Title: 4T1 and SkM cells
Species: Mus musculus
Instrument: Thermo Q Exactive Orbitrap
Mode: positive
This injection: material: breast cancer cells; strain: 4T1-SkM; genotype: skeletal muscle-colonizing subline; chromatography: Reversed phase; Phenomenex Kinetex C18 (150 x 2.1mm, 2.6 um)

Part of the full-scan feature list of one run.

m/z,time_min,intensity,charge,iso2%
86.096,0.97,3.5e6,1,-
233.149,0.97,1.6e6,1,-
239.102,0.97,9.8e5,1,-
219.134,0.98,6.6e5,-,-
81.520,1.00,1.2e6,-,-
208.119,1.01,5.3e5,3,-
132.102,1.02,5.6e7,1,-
86.096,1.02,9.3e6,1,-
113.964,1.02,1.2e6,-,-
170.096,1.05,1.7e6,-,-
203.139,1.05,5.4e5,-,-
282.191,1.05,6.4e5,1,-
261.144,1.06,5.0e5,1,-
280.129,1.09,5.5e5,1,-
145.035,1.09,4.4e5,-,-
81.520,1.10,1.4e6,-,-
269.113,1.10,1.0e6,1,-
98.512,1.11,1.7e6,-,-
189.123,1.12,3.7e6,1,-
203.139,1.12,2.3e6,1,-
102.535,1.12,1.2e6,-,-
154.990,1.14,2.2e6,-,-
81.520,1.15,1.4e6,-,-
253.118,1.17,2.5e6,1,-
167.013,1.19,4.2e6,-,-
81.520,1.19,1.3e6,-,-
182.985,1.20,1.6e6,-,-
294.144,1.21,6.6e5,1,-
81.520,1.22,1.3e6,-,-
311.123,1.23,4.6e5,1,-
267.133,1.27,8.7e5,1,-
91.027,1.27,4.4e5,-,-
81.520,1.29,1.2e6,-,-
88.023,1.34,7.8e5,-,-
90.526,1.37,6.7e6,-,-
81.520,1.37,1.2e6,-,-
125.986,1.39,2.2e6,-,-
143.997,1.39,1.4e6,1,-
166.086,1.40,1.7e7,1,-
120.081,1.40,1.1e7,1,-
99.531,1.40,3.7e6,-,-
79.018,1.40,8.0e5,-,-
81.520,1.45,1.2e6,-,-
212.143,1.50,7.4e5,-,-
139.982,1.52,7.0e5,-,-
199.988,1.52,4.9e5,-,-
295.129,1.53,1.1e6,1,-
158.961,1.53,6.6e5,-,-
163.133,1.54,9.6e5,-,-
171.149,1.54,4.8e5,-,-
219.134,1.58,2.6e6,1,-
220.118,1.63,8.5e5,1,-
99.512,1.67,6.7e5,-,-
223.108,1.68,3.1e6,1,-
638.807,1.68,1.2e6,-,-
120.081,1.68,1.1e6,-,-
638.557,1.68,8.6e5,2,-
237.123,1.69,1.7e6,1,-
81.520,1.69,8.2e5,-,-
606.783,1.69,6.8e5,-,-
606.532,1.69,6.2e5,2,-
203.139,1.70,1.8e6,-,-
233.150,1.70,1.1e6,-,-
232.155,1.71,9.0e5,-,-
229.155,1.71,9.8e5,1,-
153.139,1.71,6.0e5,1,-
231.171,1.72,1.5e6,1,-
218.175,1.73,3.4e6,1,-
295.165,1.73,5.6e5,1,-
262.201,1.73,1.8e6,1,-
278.196,1.73,9.0e5,-,-
265.155,1.73,5.4e5,-,-
245.186,1.74,2.8e6,1,-
279.170,1.76,2.6e6,1,-
84.057,1.76,4.5e5,-,-
102.034,1.76,1.3e7,-,-
130.159,1.76,1.1e7,1,-
114.091,1.76,1.6e6,1,-
81.521,1.76,1.1e6,-,-
139.018,1.77,4.4e6,1,1
124.087,1.77,7.7e5,1,-
167.999,1.77,6.8e5,-,-
195.994,1.77,6.5e5,-,-
313.154,1.77,6.2e5,1,-
112.018,1.77,6.8e6,-,-
170.117,1.77,3.0e6,1,-
158.986,1.77,2.0e6,1,12
188.128,1.77,2.0e6,-,-
184.986,1.77,1.4e6,1,36
97.991,1.77,1.3e6,-,-
113.017,1.77,9.7e5,-,-
210.110,1.77,9.0e5,-,-
142.123,1.77,8.8e5,-,-
223.988,1.77,6.7e5,-,-
149.023,1.77,6.4e5,1,-
115.964,1.77,5.9e5,-,-
153.993,1.77,5.5e5,-,-
180.044,1.77,4.7e5,-,-
124.112,1.77,4.5e5,-,-
233.186,1.78,4.6e5,-,-
122.547,1.78,3.9e6,-,-
111.020,1.79,1.7e7,-,-
156.991,1.79,5.3e6,1,-
131.534,1.79,5.0e6,-,-
110.020,1.79,4.6e6,-,-
139.988,1.79,3.3e6,1,34
132.531,1.79,2.0e6,-,-
111.522,1.79,1.5e6,-,-
109.522,1.79,1.5e6,-,-
90.507,1.79,1.1e6,-,-
111.519,1.79,6.7e5,-,-
375.285,1.79,5.3e5,-,-
331.259,1.79,5.0e5,-,-
112.520,1.79,5.0e5,-,-
123.049,1.79,4.4e5,-,-
84.057,1.79,8.1e5,-,-
315.143,1.79,6.1e5,-,-
102.091,1.79,6.0e5,-,-
210.078,1.80,2.8e6,2,-
220.062,1.80,7.4e5,2,-
299.149,1.81,1.0e8,1,2
135.080,1.81,4.0e7,1,-
165.076,1.81,3.3e7,1,1
316.175,1.81,2.0e7,1,2
321.130,1.81,1.6e7,1,2
415.211,1.81,9.3e6,1,4
619.272,1.81,8.5e6,1,7
344.206,1.81,7.1e6,1,2
107.085,1.81,4.9e6,1,-
129.055,1.81,4.6e6,1,-
119.085,1.81,4.4e6,1,-
327.108,1.81,4.2e6,2,-
147.065,1.81,3.4e6,1,-
614.317,1.81,3.2e6,1,8
318.122,1.81,2.9e6,2,-
476.179,1.81,2.7e6,2,-
467.193,1.81,2.3e6,2,-
281.138,1.81,1.8e6,1,-
328.105,1.81,1.4e6,2,-
132.081,1.81,1.4e6,1,-
625.250,1.81,1.2e6,2,-
176.107,1.81,1.2e6,-,-
183.086,1.81,1.0e6,-,-
616.264,1.81,9.6e5,2,-
69.034,1.81,8.9e5,-,-
105.070,1.81,8.8e5,-,-
326.108,1.81,8.3e5,2,-
91.054,1.81,7.5e5,-,-
85.028,1.81,5.9e5,-,-
475.179,1.81,5.3e5,2,-
337.104,1.81,4.5e5,-,-
189.565,1.82,2.9e6,2,-
219.064,1.82,1.8e6,2,-
262.022,1.82,1.4e6,1,38
198.551,1.82,9.6e5,2,-
174.185,1.82,4.8e6,1,-
172.133,1.82,1.1e6,1,-
278.232,1.83,3.3e6,1,-
262.237,1.83,2.0e6,1,-
218.211,1.83,4.8e6,1,-
234.206,1.83,3.8e6,1,-
84.057,1.84,9.0e5,-,-
273.167,1.84,5.4e5,1,-
251.185,1.84,4.5e5,1,-
181.014,1.84,1.3e6,1,36
227.154,1.84,7.9e5,1,-
198.017,1.84,6.9e5,-,-
132.035,1.84,5.4e5,-,-
198.149,1.85,7.0e5,-,-
216.159,1.85,4.8e5,1,-
84.057,1.86,9.5e5,-,-
74.096,1.88,5.4e6,1,-
230.175,1.89,1.1e6,1,-
212.164,1.89,1.0e6,1,-
83.060,1.89,1.3e8,1,-
97.076,1.89,1.6e6,-,-
84.057,1.89,9.8e5,1,-
114.073,1.89,7.7e5,1,-
105.042,1.90,7.2e5,-,-
101.071,1.90,4.4e5,-,-
183.078,1.91,9.3e5,-,-
315.228,1.92,5.3e5,1,-
200.164,1.92,4.9e5,1,-
244.190,1.93,4.2e6,1,-
226.180,1.93,3.4e6,1,-
289.248,1.93,6.1e5,-,-
306.264,1.94,1.7e6,1,-
202.216,1.94,2.2e6,1,-
290.269,1.94,1.6e6,1,-
335.221,1.94,9.8e5,1,-
262.237,1.94,9.6e5,1,-
317.211,1.94,4.9e5,1,-
246.242,1.95,3.2e6,1,1
760.585,1.97,5.4e5,1,15
228.196,2.03,1.7e6,1,1
415.211,2.06,5.2e6,1,4
437.193,2.06,6.1e5,1,-
846.442,2.06,5.1e5,1,14
387.193,2.08,6.1e5,1,-
158.154,2.09,4.8e5,1,-
432.238,2.10,1.7e6,1,4
460.269,2.10,1.3e6,1,5
846.442,2.10,4.5e5,1,17
104.107,2.44,5.0e5,1,-
637.305,2.46,5.3e5,1,8
526.292,2.53,5.7e5,1,6
502.292,2.66,9.4e5,1,5
104.107,2.91,4.3e5,-,-
230.248,3.78,1.3e6,1,-
226.951,3.78,8.0e6,-,-
90.977,3.78,5.7e6,-,-
158.964,3.78,3.2e6,-,-
274.273,3.78,2.6e6,1,-
89.068,3.78,2.2e6,-,-
69.045,3.78,2.0e6,-,-
216.922,3.78,7.4e5,-,-
318.300,3.78,5.6e5,1,-
113.071,3.78,5.6e5,-,-
80.948,3.78,4.8e5,-,-
124.087,3.79,1.5e7,1,-
105.042,3.79,1.5e7,1,-
247.166,3.79,8.4e6,1,-
153.139,3.79,7.4e6,1,-
101.071,3.79,5.9e6,1,-
150.128,3.79,2.3e6,1,-
120.102,3.79,1.8e6,-,-
122.096,3.79,1.6e6,-,-
97.076,3.79,1.5e6,-,-
136.112,3.79,6.6e5,-,-
242.925,3.79,5.6e5,-,-
104.107,3.79,5.4e5,-,-
74.096,3.80,5.1e7,1,-
306.894,3.80,8.5e5,-,-
238.907,3.80,8.1e5,-,-
165.113,3.80,7.5e5,-,-
211.946,3.80,4.8e5,-,-
361.872,3.80,4.6e5,-,-
100.112,3.80,4.6e5,-,-
374.882,3.80,4.4e5,-,-
144.982,3.80,1.4e7,1,44
332.916,3.80,3.0e6,-,-
98.961,3.80,2.5e6,-,-
334.911,3.80,2.4e6,-,-
120.026,3.80,2.2e6,-,-
121.023,3.80,1.0e6,-,-
125.972,3.80,8.2e5,-,-
167.986,3.80,6.6e5,-,-
336.907,3.80,6.1e5,-,-
291.889,3.80,5.1e5,-,-
131.533,3.81,1.4e8,-,-
139.988,3.81,9.1e7,1,36
132.531,3.81,5.7e7,-,-
184.985,3.81,4.4e7,1,40
181.014,3.81,3.7e7,1,38
90.507,3.81,2.0e7,-,-
207.017,3.81,1.8e7,1,40
132.035,3.81,1.5e7,-,-
133.530,3.81,7.2e6,-,-
143.981,3.81,3.8e6,-,-
182.022,3.81,2.9e6,1,39
188.978,3.81,2.1e6,-,-
132.032,3.81,1.9e6,-,-
143.959,3.81,1.7e6,-,-
165.991,3.81,1.5e6,-,-
142.984,3.81,1.1e6,-,-
100.956,3.81,1.1e6,-,-
211.010,3.81,8.4e5,-,-
145.980,3.81,8.4e5,-,-
92.503,3.81,7.8e5,-,-
145.954,3.81,6.9e5,-,-
134.032,3.81,6.9e5,-,-
230.005,3.81,6.4e5,-,-
152.047,3.81,6.4e5,-,-
70.991,3.81,5.7e5,-,-
138.541,3.81,5.4e5,-,-
273.916,3.81,5.2e5,-,-
176.492,3.81,5.2e5,-,-
324.883,3.81,4.9e5,-,-
322.888,3.81,4.3e5,-,-
182.012,3.81,4.3e5,-,-
329.918,3.81,4.3e5,-,-
111.020,3.81,2.7e8,-,-
102.034,3.81,1.6e8,1,2
130.159,3.81,1.1e8,1,-
112.018,3.81,1.1e8,1,4
122.547,3.81,8.0e7,1,2
156.991,3.81,3.1e7,1,36
111.519,3.81,2.4e7,-,-
111.522,3.81,2.2e7,-,-
81.520,3.81,1.6e7,-,-
226.012,3.81,1.5e7,1,39
113.017,3.81,1.4e7,-,-
102.535,3.81,1.3e7,-,-
123.049,3.81,8.6e6,-,-
112.519,3.81,7.4e6,-,-
91.504,3.81,6.2e6,-,-
198.017,3.81,4.8e6,1,42
94.045,3.81,4.6e6,-,-
133.033,3.81,4.5e6,-,-
140.996,3.81,3.9e6,-,-
185.983,3.81,3.7e6,-,-
115.964,3.81,2.8e6,-,-
140.986,3.81,2.6e6,-,-
112.518,3.81,2.6e6,-,-
330.915,3.81,2.1e6,-,-
108.023,3.81,1.8e6,-,-
134.530,3.81,1.6e6,-,-
208.015,3.81,1.5e6,-,-
142.991,3.81,1.3e6,-,-
118.028,3.81,1.2e6,-,-
117.959,3.81,1.1e6,-,-
69.993,3.81,1.1e6,-,-
82.022,3.81,1.1e6,-,-
103.032,3.81,9.5e5,-,-
316.938,3.81,8.8e5,-,-
100.510,3.81,8.3e5,-,-
190.978,3.81,8.2e5,-,-
151.035,3.81,7.4e5,-,-
68.993,3.81,7.2e5,-,-
70.013,3.81,6.4e5,-,-
296.970,3.81,6.2e5,-,-
95.044,3.81,6.0e5,-,-
255.943,3.81,5.8e5,-,-
94.545,3.81,5.5e5,-,-
289.888,3.81,5.3e5,-,-
333.913,3.81,5.3e5,-,-
90.008,3.81,5.3e5,-,-
117.027,3.81,5.2e5,-,-
187.007,3.81,5.0e5,-,-
114.558,3.81,4.6e5,-,-
167.013,3.82,4.3e7,1,1
125.986,3.82,5.0e6,1,-
99.512,3.82,2.4e6,-,-
312.942,3.82,2.2e6,1,95
102.532,3.82,2.1e6,-,-
110.519,3.82,1.8e6,-,-
160.984,3.82,1.6e6,-,-
99.531,3.82,1.6e6,-,-
123.046,3.82,1.2e6,-,-
100.011,3.82,1.2e6,-,-
271.916,3.82,9.2e5,-,-
171.006,3.82,8.9e5,-,-
219.976,3.82,6.4e5,-,-
227.009,3.82,6.1e5,-,-
137.998,3.82,5.5e5,-,-
109.042,3.82,5.0e5,-,-
131.021,3.82,4.8e5,-,-
83.060,3.82,1.4e8,1,-
139.018,3.82,3.7e7,1,1
109.522,3.82,1.3e7,-,-
90.526,3.82,9.5e6,-,-
208.039,3.82,7.1e6,1,-
180.044,3.82,4.9e6,1,-
215.983,3.82,3.4e6,1,56
149.988,3.82,3.3e6,-,-
153.993,3.82,3.2e6,-,-
181.988,3.82,2.7e6,-,-
125.529,3.82,2.4e6,-,-
174.957,3.82,1.9e6,-,-
199.015,3.82,1.6e6,-,-
174.999,3.82,1.5e6,-,-
89.008,3.82,1.3e6,-,-
328.915,3.82,1.2e6,-,-
91.006,3.82,1.2e6,-,-
284.910,3.82,1.2e6,-,-
325.937,3.82,8.6e5,1,-
119.014,3.82,8.6e5,-,-
237.020,3.82,7.8e5,-,-
133.993,3.82,7.0e5,-,-
192.022,3.82,6.9e5,-,-
164.067,3.82,6.0e5,-,-
91.027,3.82,6.0e5,-,-
320.887,3.82,5.5e5,-,-
196.993,3.82,5.0e5,-,-
162.983,3.82,4.3e5,-,-
167.998,3.83,1.1e7,1,-
97.991,3.83,8.7e6,-,-
138.995,3.83,7.5e6,-,-
205.017,3.83,7.1e6,1,-
130.522,3.83,6.5e6,-,-
195.993,3.83,5.0e6,-,-
116.524,3.83,4.5e6,-,-
223.988,3.83,4.1e6,-,-
227.154,3.83,2.3e6,1,-
157.988,3.83,2.1e6,-,-
126.972,3.83,1.8e6,-,-
163.990,3.83,1.7e6,-,-
180.022,3.83,1.5e6,-,-
140.951,3.83,1.5e6,-,-
137.037,3.83,1.3e6,-,-
150.996,3.83,1.1e6,-,-
168.999,3.83,9.5e5,-,-
124.956,3.83,9.5e5,-,-
88.509,3.83,9.5e5,-,-
117.028,3.83,8.3e5,-,-
176.953,3.83,8.1e5,-,-
143.011,3.83,7.5e5,-,-
480.308,3.83,6.7e5,-,-
201.976,3.83,6.5e5,-,-
280.144,3.83,6.2e5,-,-
